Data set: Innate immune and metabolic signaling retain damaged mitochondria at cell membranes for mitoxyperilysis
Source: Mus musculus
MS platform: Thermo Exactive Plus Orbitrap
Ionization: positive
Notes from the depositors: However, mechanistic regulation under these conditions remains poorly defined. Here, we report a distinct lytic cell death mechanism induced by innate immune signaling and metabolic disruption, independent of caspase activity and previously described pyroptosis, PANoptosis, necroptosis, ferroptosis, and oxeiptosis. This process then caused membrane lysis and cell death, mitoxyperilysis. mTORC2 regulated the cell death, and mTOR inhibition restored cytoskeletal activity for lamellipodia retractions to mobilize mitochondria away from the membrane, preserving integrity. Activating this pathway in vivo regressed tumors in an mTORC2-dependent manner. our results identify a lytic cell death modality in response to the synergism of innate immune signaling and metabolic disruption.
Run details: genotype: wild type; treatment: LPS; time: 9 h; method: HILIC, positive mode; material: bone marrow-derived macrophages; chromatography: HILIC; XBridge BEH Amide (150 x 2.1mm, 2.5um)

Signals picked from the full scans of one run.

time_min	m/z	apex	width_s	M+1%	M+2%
0.12	67.0291	2.7e6	9	-	-
0.12	72.0681	2.6e6	12	-	-
0.12	76.0391	2.4e6	12	-	-
0.12	119.0814	1.9e6	9	-	-
0.12	176.1053	1.5e6	9	-	-
0.12	86.0837	1.4e6	12	-	-
0.12	103.0864	1.3e6	9	-	-
0.12	74.0600	1.1e6	12	-	-
0.12	135.0789	9.1e5	14	-	-
0.12	202.1083	9.0e5	9	-	-
0.12	138.0660	8.8e5	9	-	-
0.12	94.0524	8.1e5	9	-	-
0.12	124.0762	7.9e5	14	-	-
0.12	86.0428	5.9e5	12	-	-
0.12	149.0945	5.6e5	12	-	-
0.12	142.0973	4.1e5	14	-	-
0.12	112.0629	3.6e5	14	-	-
0.12	150.1023	3.6e5	9	-	-
0.12	95.0238	3.0e5	9	-	-
0.12	102.0660	3.0e5	18	-	-
0.12	75.0551	2.9e5	12	-	-
0.12	140.0578	2.8e5	9	-	-
0.12	97.0633	2.6e5	9	-	-
0.12	273.2691	2.6e5	12	-	-
0.12	79.0289	2.6e5	9	-	-
0.12	140.0772	2.2e5	12	-	-
0.12	144.0765	2.1e5	14	-	-
0.20	183.1619	7.5e5	9	-	-
0.20	74.0794	5.4e5	14	-	-
0.20	239.1052	2.3e5	14	-	-
0.20	185.1590	2.3e5	14	-	-
0.35	125.0842	1.1e6	9	11	-
0.35	126.0930	2.8e5	14	-	-
0.35	197.1030	2.2e5	138	-	-
0.39	94.0524	1.2e6	11	-	-
0.39	113.0707	8.6e5	16	-	-
0.39	112.0629	5.7e5	11	-	-
0.39	124.1229	3.3e5	36	-	-
0.39	111.0789	3.1e5	11	-	-
0.43	176.1053	1.8e6	14	9	-
0.43	125.0837	1.7e6	16	7	-
0.43	135.0789	1.4e6	14	10	-
0.43	124.0763	9.5e5	25	-	-
0.43	137.0821	8.0e5	165	-	-
0.43	119.0814	7.4e5	16	-	-
0.47	125.0820	1.4e6	11	8	-
0.47	206.1032	2.2e5	16	-	-
0.54	266.2582	2.3e5	37	-	-
0.65	125.0832	2.0e6	39	-	-
0.65	124.0505	8.3e5	18	-	-
0.65	141.0850	3.7e5	66	-	-
0.65	126.0933	3.5e5	18	-	-
0.65	97.0395	2.2e5	64	-	-
0.65	74.0892	2.1e5	11	-	-
0.73	238.2271	1.4e6	48	-	-
0.77	109.0759	2.5e5	41	-	-
0.81	74.1129	3.8e5	20	-	-
0.81	74.0793	3.7e5	16	-	-
0.96	124.1231	3.9e5	20	-	-
0.99	107.0603	2.3e6	27	-	-
0.99	68.0495	1.5e6	45	-	-
0.99	94.0524	1.1e6	20	-	-
0.99	100.0392	4.7e5	39	-	-
0.99	153.0769	3.1e5	163	-	-
0.99	109.0633	2.4e5	43	-	-
1.03	125.0838	2.9e6	27	-	-
1.03	112.0504	2.5e6	45	-	-
1.03	82.0481	1.5e6	45	-	-
1.03	156.0766	1.0e6	66	-	-
1.03	111.0664	6.1e5	23	-	-
1.03	166.1085	5.9e5	20	-	-
1.03	190.1084	4.3e5	136	-	-
1.03	79.0290	4.1e5	45	-	-
1.03	101.0596	3.3e5	27	-	-
1.03	140.0772	3.3e5	61	-	-
1.07	160.0742	2.9e5	50	-	-
1.07	93.0446	2.0e5	66	-	-
1.11	124.0505	1.2e6	23	-	-
1.11	112.0630	6.0e5	25	-	-
1.11	87.0552	3.9e5	48	-	-
1.11	84.0443	2.8e5	48	-	-
1.11	245.1893	2.5e5	111	-	-
1.11	71.0604	2.0e5	203	-	-
1.15	176.1054	2.0e6	29	10	-
1.15	135.0789	1.6e6	20	-	-
1.15	74.1134	3.3e5	18	-	-
1.22	74.0795	5.2e5	18	-	-
1.26	74.1026	2.2e5	73	-	-
1.26	74.0892	2.1e5	29	-	-
1.33	74.0794	4.7e5	11	-	-
1.49	74.0895	2.7e5	18	-	-
1.49	74.1028	2.3e5	68	-	-
1.52	147.0789	2.5e5	61	-	-
1.56	107.0603	2.4e6	34	-	-
1.56	136.0868	1.9e6	182	-	-
1.56	122.0712	1.8e6	219	-	-
1.56	98.0474	1.8e6	45	-	-
1.56	135.0789	1.6e6	18	-	-
1.56	120.0556	1.1e6	175	-	-
1.56	126.0660	9.9e5	32	-	-
1.56	150.1024	7.7e5	18	-	-
1.56	95.0603	7.0e5	97	-	-
1.56	162.0898	5.3e5	205	-	-
1.56	112.0868	4.8e5	93	-	-
1.56	257.1892	3.9e5	210	-	-
1.56	69.0447	3.8e5	99	-	-
1.56	125.0708	3.6e5	34	-	-
1.56	134.0711	3.4e5	32	-	-
1.56	124.1236	3.2e5	20	-	-
1.56	326.2678	3.0e5	115	-	-
1.56	97.0396	2.8e5	139	-	-
1.56	109.0759	2.5e5	39	-	-
1.56	243.1346	2.4e5	29	-	-
1.56	82.0328	2.2e5	142	-	-
1.56	153.1133	2.1e5	93	-	-
1.56	111.0551	2.1e5	25	-	-
1.56	200.0928	2.0e5	101	-	-
1.60	125.0838	3.0e6	14	7	-
1.60	176.1054	2.7e6	14	-	-
1.60	137.0947	2.5e6	171	-	-
1.60	161.0820	2.3e6	99	10	-
1.60	68.0495	1.9e6	43	-	-
1.60	202.1085	1.6e6	130	-	-
1.60	269.2467	1.6e6	212	22	-
1.60	124.0764	1.4e6	18	-	-
1.60	312.2887	9.2e5	27	22	-
1.60	166.0973	9.1e5	248	-	-
1.60	419.3144	8.6e5	122	-	-
1.60	121.0634	7.2e5	182	-	-
1.60	83.0495	6.3e5	41	-	-
1.60	111.0664	5.9e5	25	-	-
1.60	265.2518	5.9e5	111	19	-
1.60	238.1544	5.3e5	47	-	-
1.60	126.0934	5.3e5	27	-	-
1.60	166.1085	5.1e5	18	-	-
1.60	181.1081	5.0e5	203	-	-
1.60	295.2622	4.7e5	25	-	-
1.60	160.0741	3.7e5	16	-	-
1.60	299.2934	3.7e5	107	-	-
1.60	170.0962	3.5e5	280	-	-
1.60	97.0634	3.3e5	45	-	-
1.60	178.1085	2.9e5	20	-	-
1.60	282.1803	2.9e5	45	-	-
1.60	148.0867	2.4e5	189	-	-
1.60	433.3300	2.4e5	237	-	-
1.60	220.1188	2.1e5	38	-	-
1.64	124.0505	6.7e5	14	-	-
1.64	95.0239	5.5e5	97	-	-
1.64	74.1134	4.8e5	14	-	-
1.71	74.1130	5.3e5	32	-	-
1.71	109.0759	2.3e5	25	-	-
1.79	138.0661	1.1e6	144	-	-
1.83	125.0839	2.6e6	25	-	-
1.83	94.0524	1.8e6	9	-	-
1.83	124.0764	1.6e6	18	-	-
1.83	112.0630	8.8e5	9	-	-
1.83	96.0555	6.4e5	95	-	-
1.83	140.0579	6.2e5	9	-	-
1.83	100.0392	6.1e5	34	-	-
1.83	123.1148	2.9e5	32	-	-
1.83	177.1088	2.7e5	25	-	-
1.83	82.0720	2.6e5	32	-	-
1.86	74.0897	3.8e5	25	-	-
1.90	154.0973	5.9e5	99	-	-
1.90	112.0949	2.8e5	180	-	-
1.90	164.0946	2.0e5	117	-	-
1.94	164.1010	9.9e5	147	-	-
1.94	124.0505	8.6e5	18	-	-
1.94	138.1024	8.4e5	147	-	-
1.94	140.1181	3.4e5	192	-	-
2.01	266.2583	4.5e5	124	-	-
2.01	182.1901	2.0e5	144	-	-
2.05	74.0794	6.1e5	32	-	-
2.20	115.0501	6.8e5	63	-	-
2.20	72.0444	6.1e5	52	-	-
2.20	96.0681	5.5e5	97	-	-
2.20	84.0636	4.1e5	70	-	-
2.24	74.0895	2.3e5	25	-	-
2.43	143.1259	2.6e5	201	-	-
2.46	74.1133	6.3e5	29	-	-
2.46	448.2894	2.4e5	128	-	-
2.50	128.1432	2.3e6	479	-	-
2.50	109.0759	3.0e5	45	-	-
2.50	126.1106	2.1e5	146	-	-
2.61	176.1055	1.9e6	11	-	-
2.61	74.0798	5.0e5	14	-	-
2.61	152.0453	2.4e5	20	-	-
2.69	97.0759	1.5e6	241	-	-
2.69	110.0712	9.0e5	210	-	-
2.69	74.0795	6.6e5	16	-	-
2.73	128.0817	2.9e5	85	-	-
2.73	74.0898	2.6e5	45	-	-
2.73	140.1305	2.1e5	25	-	-
2.76	100.0585	4.3e5	52	-	-
2.76	169.0843	2.5e5	58	-	-
2.80	101.0345	2.3e6	108	-	-
2.84	74.1031	3.3e5	22	-	-
2.84	66.0339	3.1e5	182	-	-
2.84	127.0864	2.4e5	151	-	-
2.88	82.0481	1.7e6	117	-	-
2.88	126.1024	9.5e5	248	-	-
2.88	74.1130	7.0e5	54	-	-
2.88	151.0977	5.0e5	163	-	-
2.88	129.1021	2.6e5	126	-	-
2.88	158.6409	2.1e5	27	-	-
2.88	176.0929	2.1e5	201	-	-
2.91	84.0443	3.1e5	108	-	-
2.91	129.1465	2.4e5	117	-	-
2.95	124.0506	1.0e6	16	-	-
2.95	146.1538	5.7e5	456	-	-
2.95	74.1134	5.6e5	40	-	-
2.95	224.1753	2.6e5	173	-	-
2.95	265.2267	2.3e5	106	-	-
2.95	124.0993	2.0e5	148	-	-
2.99	158.1367	6.2e5	277	-	-
2.99	74.1025	2.8e5	13	-	-
2.99	94.0650	2.2e5	151	-	-
2.99	166.1463	2.2e5	114	-	-
3.02	155.1622	5.5e5	207	-	-
3.02	157.1779	4.9e5	481	-	-
3.02	140.1198	2.3e5	221	-	-
3.02	145.6331	2.2e5	99	-	-
3.06	74.1131	7.6e5	9	-	-
3.06	105.9537	2.1e5	132	-	-
3.10	125.0821	2.4e6	25	-	-
3.14	331.0930	2.2e6	16	21	-
3.14	251.0696	2.0e6	16	22	-
3.14	147.0803	1.1e6	16	-	-
3.14	424.2108	9.7e5	16	25	-
3.14	397.1383	8.7e5	16	22	-
3.14	367.1641	6.7e5	16	-	-
3.14	358.1274	5.0e5	16	-	-
3.14	386.1586	4.9e5	13	-	-
3.14	180.0959	4.0e5	63	-	-
3.14	229.1581	3.5e5	243	-	-
3.14	237.2207	2.9e5	172	-	-
3.14	307.0955	2.3e5	13	-	-
3.14	199.1439	2.3e5	133	-	-
3.14	350.1376	2.2e5	9	-	-
3.14	347.0669	2.1e5	9	-	-
3.17	421.2111	1.1e6	16	24	-
3.17	425.1697	6.8e5	11	-	-
3.17	186.1680	5.7e5	533	-	-
3.17	449.2425	4.5e5	13	-	-
3.17	121.0283	3.0e5	13	-	-
3.17	151.1228	2.9e5	69	-	-
3.17	465.2372	2.3e5	13	-	-
3.17	174.2044	2.0e5	74	-	-
3.25	149.0946	1.0e6	67	-	-
3.25	74.1031	4.0e5	9	-	-
3.25	219.0470	2.8e5	58	-	-
3.25	184.1330	2.0e5	149	-	-
3.28	138.0980	2.6e5	85	-	-
3.36	168.1511	2.0e5	101	-	-
3.47	169.1333	2.7e5	137	-	-
3.51	564.1953	1.4e6	11	-	-
3.51	125.0844	1.2e6	11	-	-
3.51	713.2319	5.6e5	7	-	-
3.51	688.1961	3.7e5	7	-	-
3.51	212.1835	2.3e5	157	-	-
3.51	213.2151	2.0e5	182	-	-
3.55	680.4773	3.0e6	11	48	12
3.55	135.0790	2.0e6	27	-	-
3.55	647.4568	1.7e6	20	51	-
3.55	775.5503	1.0e6	7	50	-
3.55	168.0959	8.3e5	31	-	-
3.55	685.4329	7.6e5	9	41	-
3.55	166.1086	6.7e5	18	-	-
3.55	681.4168	5.3e5	9	-	-
3.55	126.0934	4.4e5	110	-	-
3.55	108.0681	4.1e5	56	-	-
3.55	140.0773	4.0e5	20	-	-
3.55	189.1132	2.9e5	22	-	-
3.55	872.6389	2.9e5	11	-	-
3.55	123.0429	2.6e5	20	-	-
3.55	259.2050	2.2e5	29	-	-
3.58	778.5499	1.2e6	11	60	-
3.58	765.5737	2.4e5	11	-	-
3.62	370.4033	4.8e5	11	-	-
3.66	128.1068	2.2e5	157	-	-
3.70	576.3306	1.6e6	9	-	-
3.70	531.2736	1.2e6	9	-	-
3.70	391.4935	2.1e5	11	-	-
3.73	113.0596	2.0e6	9	-	-
3.73	498.8030	1.7e6	9	62	-
3.73	94.0525	1.0e6	25	-	-
3.73	149.0232	7.2e5	13	-	-
3.73	640.3908	6.7e5	7	90	-
3.73	74.1029	2.8e5	63	-	-
3.77	338.2164	2.3e6	9	-	-
3.77	368.3876	1.7e6	16	-	-
3.77	340.3564	7.8e5	11	-	-
3.77	74.1131	6.8e5	13	-	-
3.77	371.1002	3.2e5	13	-	-
3.77	223.0633	2.8e5	13	-	-
3.77	297.0816	2.8e5	13	-	-
3.77	74.0899	2.6e5	40	-	-
3.77	227.2002	2.5e5	11	-	-
3.81	713.4194	2.8e6	13	39	15
3.81	574.2847	2.7e6	7	-	-
3.81	352.2320	1.8e6	9	-	-
3.81	324.2008	1.8e6	9	-	-
3.81	366.2476	1.7e6	9	-	-
3.81	195.1014	1.0e6	9	-	-
3.81	167.0702	6.7e5	9	-	-
3.81	380.2633	6.0e5	11	-	-
3.81	235.1324	5.2e5	9	-	-
3.81	284.1848	4.9e5	16	-	-
3.81	429.2349	4.9e5	9	-	-
3.81	749.3949	4.5e5	11	-	-
3.81	126.0933	2.8e5	54	-	-
3.81	199.1691	2.3e5	25	-	-
3.81	221.1532	2.0e5	20	-	-
3.85	323.1269	3.2e6	9	-	-
3.85	354.3720	3.0e6	11	-	-
3.85	382.4033	1.2e6	9	-	-
3.85	195.1378	9.2e5	9	-	-
3.85	284.2940	7.0e5	13	-	-
3.85	179.1065	5.5e5	18	-	-
3.85	213.1476	5.3e5	13	-	-
3.85	272.1849	3.3e5	13	-	-
3.85	210.1875	2.8e5	76	-	-
3.85	318.2893	2.8e5	83	-	-
3.85	235.1799	2.3e5	121	-	-
3.85	229.1906	2.0e5	22	-	-
3.88	294.1903	2.8e6	9	-	-
3.88	322.2214	2.2e6	9	-	-
3.88	250.1642	1.4e6	7	-	-
3.88	322.1850	1.0e6	7	-	-
3.88	123.1164	4.1e5	22	-	-
3.88	209.1534	2.4e5	13	-	-
3.88	186.1180	2.3e5	69	-	-
3.92	264.1799	1.2e6	13	-	-
3.92	236.1487	8.3e5	9	-	-
3.92	425.7737	5.3e5	9	-	-
3.92	308.2422	3.8e5	16	-	-
3.92	111.0803	3.8e5	27	-	-
3.92	149.1323	3.4e5	47	-	-
3.92	224.2117	2.4e5	112	-	-
3.92	333.3002	2.4e5	76	-	-
3.92	74.1033	2.3e5	18	-	-
3.92	267.2312	2.2e5	20	-	-
3.96	170.1174	1.3e6	7	-	-
3.99	251.1272	1.7e6	9	-	-
3.99	133.0647	1.6e6	9	-	-
3.99	158.1538	1.3e6	7	-	-
3.99	369.3504	9.2e5	7	-	-
3.99	74.1131	6.7e5	45	-	-
3.99	167.1431	3.3e5	27	-	-
3.99	244.1902	3.0e5	11	-	-
3.99	194.1649	2.9e5	218	-	-
3.99	253.1792	2.7e5	20	-	-
3.99	151.1480	2.2e5	22	-	-
4.03	354.2475	2.7e6	13	-	-
4.03	113.0596	2.5e6	11	-	-
4.03	382.2788	1.8e6	16	-	-
4.03	351.2366	1.8e6	7	-	-
4.03	337.2210	1.1e6	13	-	-
4.03	269.1349	7.4e5	9	-	-
4.03	197.1171	7.4e5	13	-	-
4.03	163.1116	7.2e5	18	-	-
4.03	225.1481	7.0e5	11	-	-
4.03	458.2528	6.6e5	11	-	-
4.03	444.2736	6.1e5	9	-	-
4.03	408.3674	5.6e5	9	-	-
4.03	151.0752	3.5e5	16	-	-
4.03	113.0960	3.2e5	52	-	-
4.03	225.1845	3.0e5	29	-	-
4.03	74.0895	2.6e5	92	-	-
4.03	265.2461	2.2e5	144	-	-
4.07	172.1694	1.5e6	36	-	-
4.07	366.2839	8.9e5	9	-	-
4.07	211.1325	7.8e5	18	-	-
4.07	123.1166	7.5e5	18	-	-
4.07	274.2005	4.6e5	9	-	-
4.07	239.1636	4.0e5	22	-	-
4.07	151.1116	2.8e5	47	-	-
4.07	87.0552	2.6e5	45	-	-
4.07	147.1166	2.5e5	31	-	-
4.07	334.2214	2.3e5	9	-	-
4.11	498.8028	1.5e6	13	-	-
4.11	427.2630	9.9e5	11	53	-
4.11	175.1326	7.6e5	11	-	-
4.11	438.3777	7.2e5	9	-	-
4.11	332.8705	4.8e5	16	-	-
4.11	143.1065	4.7e5	36	-	-
4.11	251.1636	3.1e5	31	-	-
4.11	179.1428	2.7e5	29	-	-
4.11	200.2007	2.3e5	180	-	-
4.14	257.1352	3.0e6	9	-	-
4.14	243.1196	2.8e6	9	-	-
4.14	238.1643	2.6e6	7	-	-
4.14	176.1054	2.1e6	22	-	-
4.14	640.3905	1.9e6	11	64	-
4.14	117.0909	1.8e6	11	-	-
4.14	252.1798	1.7e6	9	-	-
4.14	781.9781	1.7e6	9	88	-
4.14	340.2318	1.2e6	13	-	-
4.14	521.6561	1.1e6	11	111	-
4.14	203.1275	9.6e5	9	-	-
